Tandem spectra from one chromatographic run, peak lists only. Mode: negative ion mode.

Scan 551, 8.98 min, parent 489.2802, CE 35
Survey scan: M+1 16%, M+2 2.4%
HIGH, >30%	445.2941
MID, 10-30%	388.3086	471.3477
LOW, <10%	266.2400	415.4126	427.2826	428.3726	459.3291	472.4405

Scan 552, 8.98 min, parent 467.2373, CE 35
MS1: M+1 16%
HIGH, >30%	184.1005	203.1903	321.1731	449.2660
MID, 10-30%	152.9379	247.1987	277.2239	303.2653	313.2037	450.2990
LOW, <10%	145.1060	154.0555	167.0854	202.1029	220.1279	234.8840	246.2050	264.1983	281.1835	282.0533	304.2036	330.3398	352.3509	378.1245	406.4160	423.3290	424.2769	432.3289	436.3490	437.3775

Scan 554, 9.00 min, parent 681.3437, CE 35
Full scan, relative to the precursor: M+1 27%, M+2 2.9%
HIGH, >30%	663.3953
MID, 10-30%	646.3980

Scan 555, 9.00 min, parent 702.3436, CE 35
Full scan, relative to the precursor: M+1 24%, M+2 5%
HIGH, >30%	684.4036	685.3873
MID, 10-30%	410.1775	428.2287	587.4365	658.5424	667.4930	683.7072
LOW, <10%	224.0702	238.0152	299.1535	313.1840	441.3762	485.2877	570.4688	573.3723	640.3928	657.7476	666.3262

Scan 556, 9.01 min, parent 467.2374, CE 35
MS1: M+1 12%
HIGH, >30%	184.0731	203.2190	321.1348	449.3275
MID, 10-30%	153.0324	247.1895	303.2283	313.2743	423.3684	450.3087
LOW, <10%	136.0067	145.1103	193.1215	202.1843	220.1318	260.3123	263.1044	264.1368	277.3112	281.1083	282.2596	286.2542	304.3216	369.2839	379.2825	406.3706	421.4316	424.4496	436.3415	437.3057

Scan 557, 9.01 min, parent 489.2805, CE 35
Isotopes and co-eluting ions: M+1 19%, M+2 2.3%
HIGH, >30%	445.3014
MID, 10-30%	388.4102	471.3564
LOW, <10%	415.3506	427.3130	428.3487	458.3792	459.3502	472.3311

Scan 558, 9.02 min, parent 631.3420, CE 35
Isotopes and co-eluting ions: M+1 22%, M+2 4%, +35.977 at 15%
HIGH, >30%	569.3714	586.5892	587.4308	613.3427
LOW, <10%	313.3435	423.4373	441.3530	467.1750	485.1445	516.3007	551.4728	585.4397	595.5586	600.4568	601.3929	614.3876

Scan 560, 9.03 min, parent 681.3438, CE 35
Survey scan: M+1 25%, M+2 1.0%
HIGH, >30%	663.3845
MID, 10-30%	646.4245

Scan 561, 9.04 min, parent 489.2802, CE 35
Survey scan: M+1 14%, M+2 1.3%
HIGH, >30%	445.3087
MID, 10-30%	388.2820	471.2973
LOW, <10%	266.2395	415.4196	427.3430	428.3329	459.3477	472.3118

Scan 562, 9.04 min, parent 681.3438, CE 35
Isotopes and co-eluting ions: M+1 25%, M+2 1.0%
HIGH, >30%	663.4208
MID, 10-30%	646.4622	664.3966
LOW, <10%	647.4976

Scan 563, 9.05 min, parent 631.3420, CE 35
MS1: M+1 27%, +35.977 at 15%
HIGH, >30%	569.4182	586.4200	587.4158	613.3160
LOW, <10%	441.2349	485.3805	556.3430	585.4733	595.5683	600.3791	601.4907	614.4699

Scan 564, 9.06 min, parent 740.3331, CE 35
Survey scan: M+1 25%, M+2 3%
HIGH, >30%	722.3199
LOW, <10%	577.3936	692.3120	704.5065	709.5941	710.4993	723.4647

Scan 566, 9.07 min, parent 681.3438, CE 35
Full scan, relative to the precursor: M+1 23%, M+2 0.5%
HIGH, >30%	663.3914
MID, 10-30%	646.4619

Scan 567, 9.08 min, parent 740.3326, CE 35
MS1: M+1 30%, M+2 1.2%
HIGH, >30%	722.3310
LOW, <10%	577.4224	692.4676	704.3513	705.3442	709.3551	710.3475	723.4039

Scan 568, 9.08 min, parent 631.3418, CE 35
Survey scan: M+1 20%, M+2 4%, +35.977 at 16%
HIGH, >30%	569.4024	586.4194	587.4810	613.3282
MID, 10-30%	441.3573
LOW, <10%	423.2817	467.3514	485.4435	551.4619	585.3838	595.3345	600.4254	601.4633	614.5107

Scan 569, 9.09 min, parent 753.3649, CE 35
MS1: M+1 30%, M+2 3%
HIGH, >30%	723.4396	735.4543
MID, 10-30%	734.4006
LOW, <10%	272.1523	400.3079	440.3127	480.3167	497.4173	528.5121	529.4183	568.4736	608.3155	705.4480	717.5486	718.5107	736.4963

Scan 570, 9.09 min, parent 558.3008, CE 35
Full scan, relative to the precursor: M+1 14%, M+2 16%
HIGH, >30%	384.3161	540.3500	541.3112
MID, 10-30%	238.1045	266.1875	412.3354	516.4212
LOW, <10%	256.2539	284.1445	352.2897	366.3893	394.2498	396.3179	429.2686	512.3527	514.4276	515.4509	522.3907	523.4688	528.2968

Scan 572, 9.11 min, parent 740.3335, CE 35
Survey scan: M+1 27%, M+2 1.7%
HIGH, >30%	722.3466
LOW, <10%	577.3379	704.5092	709.3975	710.5346	723.3029

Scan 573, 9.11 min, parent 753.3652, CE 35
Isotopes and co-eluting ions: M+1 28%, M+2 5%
HIGH, >30%	723.4979	735.3996
MID, 10-30%	734.4450
LOW, <10%	382.8254	400.3293	440.3208	497.4773	528.4352	529.4811	568.3702	608.3997	705.4947	736.4585

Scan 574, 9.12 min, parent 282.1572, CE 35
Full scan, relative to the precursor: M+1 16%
HIGH, >30%	145.0163	220.2342	238.1572	264.2010
MID, 10-30%	154.0812
LOW, <10%	110.1094	184.2251	193.1956

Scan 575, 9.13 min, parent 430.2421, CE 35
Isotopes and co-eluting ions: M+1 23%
HIGH, >30%	256.2450	284.2621	387.2412	412.2686
MID, 10-30%	173.0962	388.3065
LOW, <10%	128.0184	131.1030	242.2401	266.0875	283.2677	301.2643	369.3747	370.4163	385.3445	395.3827	400.3155	413.3877

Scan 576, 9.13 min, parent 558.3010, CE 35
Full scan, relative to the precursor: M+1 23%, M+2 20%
HIGH, >30%	384.2457	540.3618	541.3547
MID, 10-30%	238.1121	412.3727	516.3555	523.3652
LOW, <10%	256.2250	266.3219	352.3590	366.3299	394.3851	395.3694	429.4028	498.5170	511.3734	512.2491	513.4675	514.5261	522.2698	528.4606

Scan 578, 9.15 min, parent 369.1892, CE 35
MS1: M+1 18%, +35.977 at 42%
HIGH, >30%	154.0240	303.2787	339.2261
MID, 10-30%	351.2270
LOW, <10%	149.1092	193.0562	203.1258	223.1127	247.1351	264.1652	282.2713	295.3374	307.2917	323.2737

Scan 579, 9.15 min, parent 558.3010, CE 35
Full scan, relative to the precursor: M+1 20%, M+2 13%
HIGH, >30%	384.3123	540.3514	541.3885
MID, 10-30%	238.1196	412.3042	512.3359	523.4007
LOW, <10%	256.2210	266.2080	352.2909	366.2868	394.1987	395.4001	429.4547	498.3275	511.3297	513.3735	514.3370	516.4496	522.3186	528.3671

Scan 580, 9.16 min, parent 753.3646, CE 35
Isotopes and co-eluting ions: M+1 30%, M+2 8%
HIGH, >30%	723.3843	735.4672
MID, 10-30%	734.4420
LOW, <10%	383.2659	400.3068	440.3065	450.3785	467.3704	480.4041	497.2880	528.3707	529.4808	568.4701	608.4577	705.4136	706.4608	717.6191	718.3875	736.4923

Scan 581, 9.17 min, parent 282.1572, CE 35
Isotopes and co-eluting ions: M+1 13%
HIGH, >30%	145.0828	220.2191	238.1638	264.1075
MID, 10-30%	154.0294
LOW, <10%	136.9485	184.1216	193.1201	247.2210

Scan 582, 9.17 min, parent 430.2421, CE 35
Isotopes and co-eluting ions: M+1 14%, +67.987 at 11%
HIGH, >30%	256.1650	387.3593	412.2885
MID, 10-30%	173.0419	284.1702	369.2903	370.3221	388.4133
LOW, <10%	128.0598	130.9645	145.0918	266.2205	283.3558	301.2568	352.1286	385.3730	386.3608	395.3394	400.4438	411.3627	413.3802

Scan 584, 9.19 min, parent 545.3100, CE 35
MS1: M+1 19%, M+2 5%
HIGH, >30%	515.4106	526.4195	527.3961
MID, 10-30%	498.4761	499.3386	514.4007	528.4422
LOW, <10%	201.2362	231.1207	238.2872	255.2814	256.2889	266.1703	267.2247	284.3148	313.2543	329.3414	330.2838	353.2997	355.2411	356.4044	369.2780	398.2181	399.2428	415.3119	441.4219	458.3175	483.5855	496.4615	497.3952	500.4168	501.4828	502.4841	509.3601	510.3644	516.3255

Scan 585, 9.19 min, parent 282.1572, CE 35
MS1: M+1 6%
HIGH, >30%	145.0824	220.1522	238.2058	264.1367
MID, 10-30%	154.0773
LOW, <10%	108.0235	110.1073	184.1165

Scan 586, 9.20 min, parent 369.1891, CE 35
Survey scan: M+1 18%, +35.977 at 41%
HIGH, >30%	153.9453	339.2990
MID, 10-30%	303.2831	351.2859
LOW, <10%	149.0877	223.1138	247.0968	282.0616	295.2726	307.2898	323.2725

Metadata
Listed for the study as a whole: food metagenome, blank sample
Instrument: LTQ-FT (Thermo Fisher Scientific)
Sample: organism: food metagenome; food: Natto
Project: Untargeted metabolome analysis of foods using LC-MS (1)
